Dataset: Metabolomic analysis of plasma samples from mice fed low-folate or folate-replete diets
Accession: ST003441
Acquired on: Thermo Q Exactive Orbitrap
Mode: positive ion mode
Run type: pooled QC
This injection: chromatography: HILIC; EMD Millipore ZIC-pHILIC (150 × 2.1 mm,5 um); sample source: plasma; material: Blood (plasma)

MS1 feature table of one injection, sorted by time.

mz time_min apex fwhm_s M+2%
244.056 6.37 1.4e5 17 -
422.184 6.37 1.4e5 35 -
155.075 6.37 1.3e5 11 -
420.331 6.37 1.3e5 51 -
219.195 6.37 1.3e5 56 -
813.681 6.37 1.1e5 18 -
182.085 6.37 1.1e5 17 -
421.200 6.37 1.1e5 18 -
227.103 6.37 1.0e5 9 -
180.102 6.37 9.8e4 48 -
176.113 6.37 9.1e4 9 -
164.088 6.37 8.1e4 12 -
336.180 6.37 7.8e4 23 -
265.154 6.37 7.8e4 18 -
154.123 6.37 7.7e4 8 -
212.078 6.39 1.9e5 32 -
154.044 6.39 1.7e5 101 -
87.026 6.39 1.6e5 12 -
134.031 6.39 1.5e5 15 -
255.005 6.39 1.2e5 15 -
475.132 6.39 9.7e4 11 -
87.044 6.39 9.7e4 60 -
524.216 6.39 8.2e4 13 -
188.091 6.39 5.8e4 12 -
198.124 6.39 5.6e4 7 -
336.147 6.39 5.6e4 8 -
130.065 6.41 3.9e5 18 -
151.058 6.41 3.0e5 9 -
259.020 6.41 1.4e5 9 -
249.152 6.41 1.3e5 20 -
228.036 6.41 1.1e5 9 -
245.051 6.41 9.2e4 12 -
532.269 6.41 8.9e4 8 -
136.076 6.41 8.2e4 15 -
91.040 6.41 8.1e4 11 -
290.073 6.41 8.0e4 11 -
117.057 6.43 3.2e5 12 -
253.006 6.43 2.6e5 17 -
150.052 6.43 2.2e5 13 -
806.567 6.43 1.9e5 58 -
150.066 6.43 1.9e5 8 -
211.980 6.43 1.6e5 14 -
81.045 6.43 1.4e5 103 -
228.123 6.43 1.2e5 37 -
394.189 6.43 1.2e5 60 -
785.585 6.43 1.1e5 35 -
166.123 6.43 8.7e4 49 -
142.065 6.45 3.0e5 13 -
206.095 6.45 2.3e5 15 -
107.065 6.45 2.0e5 12 -
812.612 6.45 1.8e5 39 -
765.225 6.45 1.8e5 17 -
154.086 6.45 1.5e5 65 -
96.064 6.45 1.0e5 80 -
280.162 6.45 7.2e4 67 -
156.124 6.45 6.0e4 7 -
267.134 6.47 4.2e5 21 -
416.184 6.47 4.0e5 19 -
212.176 6.47 3.6e5 14 -
115.054 6.47 2.8e5 15 -
188.139 6.47 2.4e5 11 -
189.068 6.47 2.1e5 18 -
160.076 6.47 2.1e5 14 -
265.035 6.47 1.6e5 18 -
416.028 6.47 1.4e5 23 -
280.121 6.47 1.2e5 9 -
74.023 6.47 9.6e4 17 -
166.053 6.47 9.1e4 19 -
431.168 6.47 8.9e4 12 -
108.060 6.47 6.9e4 11 -
150.077 6.47 6.5e4 21 -
314.179 6.47 5.7e4 16 -
131.090 6.47 4.9e4 10 -
820.265 6.49 2.8e5 19 -
205.176 6.49 1.0e5 10 -
195.122 6.49 1.0e5 20 -
176.128 6.49 9.6e4 14 -
271.166 6.49 9.4e4 20 -
138.066 6.49 8.8e4 50 -
150.011 6.49 8.8e4 8 -
827.746 6.49 7.7e4 7 -
98.984 6.49 7.6e4 32 -
745.217 6.49 7.6e4 13 -
137.071 6.49 7.4e4 14 -
505.221 6.49 5.5e4 13 -
155.045 6.51 3.9e5 25 -
190.078 6.51 3.7e5 18 -
271.201 6.51 2.0e5 20 -
171.063 6.51 1.3e5 14 -
169.122 6.51 6.0e4 23 -
462.146 6.51 5.9e4 16 -
443.228 6.53 9.2e4 11 -
703.573 6.53 8.8e4 19 -
169.134 6.53 8.7e4 45 -
283.165 6.53 7.8e4 11 -
167.045 6.53 7.6e4 9 -
114.066 6.53 7.5e4 41 -
657.202 6.53 5.6e4 7 -
117.066 6.53 4.9e4 8 -
212.015 6.55 3.5e5 19 -
98.071 6.55 3.0e5 6 -
117.057 6.55 1.8e5 8 -
283.074 6.55 1.3e5 17 -
167.101 6.55 7.6e4 31 -
115.095 6.55 7.4e4 45 -
203.139 6.55 6.6e4 13 -
318.125 6.55 5.7e4 8 -
282.119 6.57 4.7e5 14 -
213.123 6.57 2.4e5 188 -
497.133 6.57 1.7e5 26 -
188.140 6.57 1.4e5 8 -
212.074 6.57 1.0e5 11 -
369.351 6.57 9.4e4 33 -
267.109 6.57 7.6e4 8 -
114.055 6.57 7.4e4 11 -
239.149 6.57 6.0e4 20 -
107.070 6.57 5.8e4 11 -
288.144 6.57 5.7e4 16 -
423.182 6.59 4.1e5 43 -
198.112 6.59 1.4e5 26 -
312.111 6.59 1.3e5 23 -
171.076 6.59 1.2e5 40 -
167.034 6.59 7.4e4 47 -
262.129 6.59 7.3e4 10 -
200.128 6.59 6.9e4 10 -
222.113 6.59 5.8e4 16 -
231.170 6.61 4.0e5 18 -
101.071 6.61 8.4e4 60 -
169.086 6.61 7.4e4 16 -
615.183 6.61 7.0e4 10 -
174.113 6.61 6.5e4 20 -
244.933 6.61 6.2e4 14 -
290.072 6.61 5.1e4 13 -
237.911 6.63 3.6e5 68 -
194.129 6.63 1.6e5 18 -
249.123 6.63 7.1e4 16 -
188.000 6.65 6.3e4 6 -
153.091 6.65 5.2e4 5 -
186.124 6.67 3.1e5 195 -
144.066 6.67 2.1e5 19 -
199.064 6.67 1.1e5 13 -
196.072 6.69 3.8e5 13 -
172.060 6.69 1.9e5 13 -
208.191 6.69 1.1e5 73 -
322.910 6.69 9.0e4 56 -
71.085 6.69 6.9e4 14 -
452.321 6.69 6.6e4 12 -
173.042 6.69 6.2e4 10 -
124.039 6.69 6.1e4 16 -
153.102 6.69 5.5e4 7 -
487.178 6.71 2.5e5 11 -
204.087 6.71 1.7e5 19 -
126.055 6.71 1.3e5 17 -
130.032 6.71 6.8e4 14 -
212.164 6.71 5.7e4 8 -
455.180 6.73 4.2e5 13 -
211.069 6.73 3.4e5 13 -
266.074 6.73 2.9e5 13 -
123.964 6.73 2.4e5 165 -
244.079 6.73 2.2e5 33 -
130.061 6.73 1.9e5 11 -
251.000 6.73 1.0e5 81 -
194.886 6.73 9.5e4 42 -
212.122 6.73 9.2e4 18 -
151.112 6.73 7.9e4 58 -
268.104 6.73 7.8e4 7 -
166.975 6.73 7.6e4 10 -
256.263 6.73 6.9e4 6 -
134.060 6.73 6.6e4 13 -
186.113 6.73 6.6e4 14 -
209.069 6.73 5.1e4 7 -
519.116 6.75 1.6e5 23 -
315.166 6.75 9.2e4 13 -
222.097 6.75 6.2e4 22 -
176.113 6.75 6.1e4 16 -
262.144 6.75 5.5e4 17 -
122.096 6.75 4.9e4 21 -
234.185 6.75 4.9e4 8 -
229.155 6.77 1.9e5 21 -
212.128 6.77 1.5e5 15 -
212.059 6.77 1.2e5 54 -
366.210 6.77 9.3e4 96 -
297.159 6.77 8.4e4 44 -
147.076 6.77 8.0e4 30 -
275.164 6.77 6.9e4 23 -
142.123 6.77 6.7e4 11 -
170.081 6.77 4.9e4 10 -
119.016 6.79 3.2e5 13 -
139.044 6.79 2.4e5 5 -
186.076 6.79 1.3e5 24 -
170.970 6.79 1.1e5 10 -
231.134 6.79 8.4e4 45 -
136.043 6.79 7.9e4 5 -
157.170 6.79 7.3e4 21 -
139.112 6.79 6.3e4 22 -
200.164 6.79 6.2e4 5 -
245.113 6.79 5.0e4 10 -
150.113 6.81 4.1e5 12 -
618.181 6.81 2.0e5 53 -
834.598 6.81 1.1e5 15 -
